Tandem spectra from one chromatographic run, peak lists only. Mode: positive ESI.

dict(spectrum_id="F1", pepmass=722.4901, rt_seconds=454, ms2={411.3285: 130, 495.2668: 903, 496.2680: 257, 551.3284: 968, 552.3290: 380, 607.3915: 999, 608.3934: 412, 663.4526: 537, 664.4578: 240, 685.4395: 142})

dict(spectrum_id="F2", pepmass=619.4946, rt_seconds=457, ms2={475.9974: 208, 477.9875: 238, 540.0057: 456, 558.0083: 190, 617.4771: 141, 619.4963: 999})

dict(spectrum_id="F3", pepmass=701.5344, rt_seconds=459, ms2={199.1525: 28, 245.1551: 39, 337.2556: 46, 355.2621: 45, 397.3095: 151, 398.3112: 36, 411.3246: 104, 426.3759: 37, 699.5652: 24, 701.5345: 999})

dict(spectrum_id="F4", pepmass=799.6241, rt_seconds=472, ms2={796.5811: 52, 797.6119: 124, 799.6253: 999})

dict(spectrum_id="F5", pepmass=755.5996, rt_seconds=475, ms2={497.3461: 54, 753.5799: 191, 755.5996: 999})

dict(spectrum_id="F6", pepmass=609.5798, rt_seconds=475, ms2={149.1292: 491, 163.1472: 324, 185.1547: 372, 247.2453: 376, 265.2504: 999, 283.2649: 452, 606.4174: 679, 606.4680: 332})

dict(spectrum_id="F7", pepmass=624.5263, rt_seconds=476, ms2={181.1594: 77, 265.2548: 51, 540.0101: 59, 558.0136: 83, 621.4373: 61, 621.5048: 95, 622.0282: 999, 624.5248: 668})

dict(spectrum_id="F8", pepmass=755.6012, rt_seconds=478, ms2={752.5366: 22, 753.5977: 101, 755.6000: 999})

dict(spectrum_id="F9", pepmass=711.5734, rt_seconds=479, ms2={453.3154: 75, 708.4883: 36, 709.5579: 264, 711.5758: 999})

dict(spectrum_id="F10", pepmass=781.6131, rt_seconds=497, ms2={779.6066: 31, 781.6138: 999})

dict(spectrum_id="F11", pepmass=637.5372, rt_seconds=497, ms2={634.4576: 76, 635.4306: 28, 637.5374: 999})

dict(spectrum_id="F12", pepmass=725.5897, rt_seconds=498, ms2={467.3402: 31, 722.5159: 14, 723.4623: 19, 723.5778: 146, 725.5903: 999})

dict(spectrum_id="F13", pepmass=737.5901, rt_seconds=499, ms2={481.3536: 19, 737.5913: 999})

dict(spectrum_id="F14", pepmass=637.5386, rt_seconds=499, ms2={634.4210: 34, 634.4567: 42, 634.5037: 31, 634.5455: 46, 635.4085: 40, 635.4591: 50, 635.5463: 34, 637.5393: 999})

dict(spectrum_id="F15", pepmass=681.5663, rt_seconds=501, ms2={423.3138: 38, 678.4857: 38, 679.4459: 74, 679.5543: 74, 681.5633: 999})

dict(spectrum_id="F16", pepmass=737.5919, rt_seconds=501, ms2={737.2797: 7, 737.4413: 9, 737.5916: 999})

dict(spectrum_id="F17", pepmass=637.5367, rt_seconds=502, ms2={227.1449: 29, 634.5238: 71, 635.4210: 57, 637.5389: 999})

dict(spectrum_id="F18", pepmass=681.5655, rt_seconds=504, ms2={679.4267: 14, 679.4703: 12, 679.5358: 20, 681.5652: 999})

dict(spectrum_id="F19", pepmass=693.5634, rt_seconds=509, ms2={691.4634: 21, 693.5674: 999})

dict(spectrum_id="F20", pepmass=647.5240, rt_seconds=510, ms2={491.4083: 94, 647.5232: 999})

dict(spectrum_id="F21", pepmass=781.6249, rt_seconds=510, ms2={525.3802: 20, 778.6707: 19, 781.6177: 999})

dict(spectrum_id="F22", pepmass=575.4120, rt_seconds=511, ms2={161.1292: 35, 245.2282: 38, 310.3123: 38, 322.3205: 41, 324.3279: 38, 342.3323: 39, 347.2913: 48, 572.5035: 127, 573.4886: 392, 575.4155: 999})

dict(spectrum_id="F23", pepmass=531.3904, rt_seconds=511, ms2={531.3885: 999})

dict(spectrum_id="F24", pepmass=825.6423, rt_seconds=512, ms2={823.6281: 18, 825.6453: 999})

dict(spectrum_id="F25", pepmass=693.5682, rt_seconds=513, ms2={437.3187: 7, 693.5668: 999})

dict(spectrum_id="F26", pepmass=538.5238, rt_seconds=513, ms2={219.2134: 28, 268.2689: 37, 282.2808: 818, 283.2840: 137, 286.2717: 32, 300.2918: 999, 301.2926: 202, 302.2969: 36, 535.4695: 47, 538.5201: 88})

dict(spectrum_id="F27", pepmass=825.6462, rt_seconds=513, ms2={823.6323: 35, 825.6442: 999})

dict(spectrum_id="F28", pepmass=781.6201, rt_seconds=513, ms2={283.2636: 26, 525.3762: 11, 779.5107: 17, 779.6340: 13, 781.6188: 999})

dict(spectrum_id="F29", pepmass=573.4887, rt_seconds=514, ms2={347.2921: 80, 573.4885: 999})

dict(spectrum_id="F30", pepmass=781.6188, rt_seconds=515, ms2={779.6014: 7, 781.6185: 999})

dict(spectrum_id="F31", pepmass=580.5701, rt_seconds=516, ms2={310.3128: 40, 324.3274: 636, 325.3316: 145, 326.3382: 23, 328.3217: 23, 342.3374: 999, 343.3400: 206, 344.3421: 35, 580.5701: 89})

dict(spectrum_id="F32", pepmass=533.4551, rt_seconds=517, ms2={531.3042: 42, 531.3865: 999, 533.4537: 637})

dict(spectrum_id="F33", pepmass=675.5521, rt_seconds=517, ms2={519.4400: 219, 520.4399: 136, 533.4534: 58, 673.5444: 64, 675.5540: 999})

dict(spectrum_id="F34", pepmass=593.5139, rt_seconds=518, ms2={193.0822: 49, 336.3314: 74, 338.3434: 58, 590.4317: 77, 591.4061: 121, 593.5139: 999})

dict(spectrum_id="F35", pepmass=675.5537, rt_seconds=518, ms2={283.2617: 54, 519.4377: 161, 520.4405: 63, 533.4577: 154, 673.4719: 42, 673.5387: 38, 675.5574: 999})

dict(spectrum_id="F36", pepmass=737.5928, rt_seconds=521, ms2={737.5929: 999})

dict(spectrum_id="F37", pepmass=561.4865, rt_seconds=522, ms2={519.4382: 70, 559.3763: 50, 561.4888: 999})

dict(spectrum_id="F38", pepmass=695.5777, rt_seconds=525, ms2={693.4374: 31, 693.4802: 66, 693.5643: 568, 695.5779: 999})

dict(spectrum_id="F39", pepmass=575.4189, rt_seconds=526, ms2={153.1286: 45, 245.2240: 63, 263.2392: 117, 322.3123: 74, 573.4863: 275, 575.4146: 999})

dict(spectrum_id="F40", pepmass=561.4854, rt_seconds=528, ms2={177.1644: 35, 304.2621: 47, 310.3097: 84, 328.3195: 33, 519.4386: 31, 561.4895: 999})

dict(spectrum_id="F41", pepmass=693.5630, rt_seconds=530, ms2={690.5808: 9, 693.5642: 999})

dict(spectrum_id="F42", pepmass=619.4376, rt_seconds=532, ms2={247.2471: 56, 617.4196: 60, 619.4446: 999})

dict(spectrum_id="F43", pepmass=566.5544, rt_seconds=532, ms2={153.1269: 49, 163.1465: 47, 167.1432: 72, 193.0840: 61, 245.2242: 63, 265.2527: 85, 296.2946: 131, 310.3096: 999, 311.3133: 257, 328.3183: 77})

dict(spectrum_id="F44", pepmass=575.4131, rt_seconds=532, ms2={324.3291: 72, 573.3029: 41, 575.4117: 999})

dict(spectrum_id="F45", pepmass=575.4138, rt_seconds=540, ms2={324.2865: 56, 324.3290: 43, 575.4097: 999})

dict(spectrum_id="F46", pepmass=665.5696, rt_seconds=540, ms2={239.2355: 17, 394.4047: 25, 662.5430: 84, 663.4652: 214, 663.5393: 29, 665.5707: 999})

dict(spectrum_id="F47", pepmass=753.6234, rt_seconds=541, ms2={495.3726: 29, 629.5451: 13, 751.5177: 60, 751.6116: 82, 753.6218: 999})

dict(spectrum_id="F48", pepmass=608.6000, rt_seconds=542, ms2={198.1878: 31, 268.2622: 40, 350.3445: 267, 351.3477: 91, 352.3572: 999, 353.3600: 245, 354.3650: 35, 605.4260: 265, 606.4255: 144})

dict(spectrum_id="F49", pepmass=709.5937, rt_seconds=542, ms2={452.3448: 40, 707.4857: 202, 707.5781: 75, 709.5983: 999})

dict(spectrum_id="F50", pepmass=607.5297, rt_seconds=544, ms2={350.3413: 103, 351.3447: 37, 352.3569: 330, 353.3581: 61, 604.5493: 25, 605.4244: 288, 607.5283: 999})

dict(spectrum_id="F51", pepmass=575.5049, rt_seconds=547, ms2={574.5214: 55, 575.4174: 556, 575.5048: 999})

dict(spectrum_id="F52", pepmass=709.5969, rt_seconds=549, ms2={451.3459: 21, 707.4942: 106, 707.5961: 30, 709.5974: 999})

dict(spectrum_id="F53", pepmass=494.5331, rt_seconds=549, ms2={270.2775: 141, 494.5331: 999})

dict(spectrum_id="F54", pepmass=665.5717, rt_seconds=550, ms2={662.5333: 101, 663.4670: 471, 663.5415: 52, 665.5699: 999})

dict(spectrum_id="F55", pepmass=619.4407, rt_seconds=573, ms2={364.3817: 63, 455.9948: 80, 616.5599: 317, 617.4145: 67, 617.5648: 131, 619.4383: 999})

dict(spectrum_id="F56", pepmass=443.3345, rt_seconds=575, ms2={197.0745: 45, 443.3336: 999})

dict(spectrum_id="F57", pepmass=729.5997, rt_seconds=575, ms2={473.3623: 235, 474.3649: 83, 559.4732: 180, 560.4689: 38, 729.6018: 999})

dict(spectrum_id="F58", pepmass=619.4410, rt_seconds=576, ms2={364.3553: 66, 540.0084: 67, 616.5628: 94, 617.3748: 29, 617.4325: 36, 619.4408: 999})

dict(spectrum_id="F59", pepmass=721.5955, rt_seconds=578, ms2={718.6033: 151, 719.5992: 46, 721.5974: 999})

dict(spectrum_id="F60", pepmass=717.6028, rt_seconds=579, ms2={435.3376: 98, 459.3436: 51, 461.3519: 93, 519.4392: 62, 533.4564: 93, 534.4613: 60, 715.5826: 595, 717.5997: 999})

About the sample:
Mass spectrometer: maXis
Method: LC-MS/MS, maXis Q-ToF, positive mode
Run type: standard
Material: synthetic acyl ester mixture with fatty acid C16:0
Project: Synthetic mixtures of acyl esters
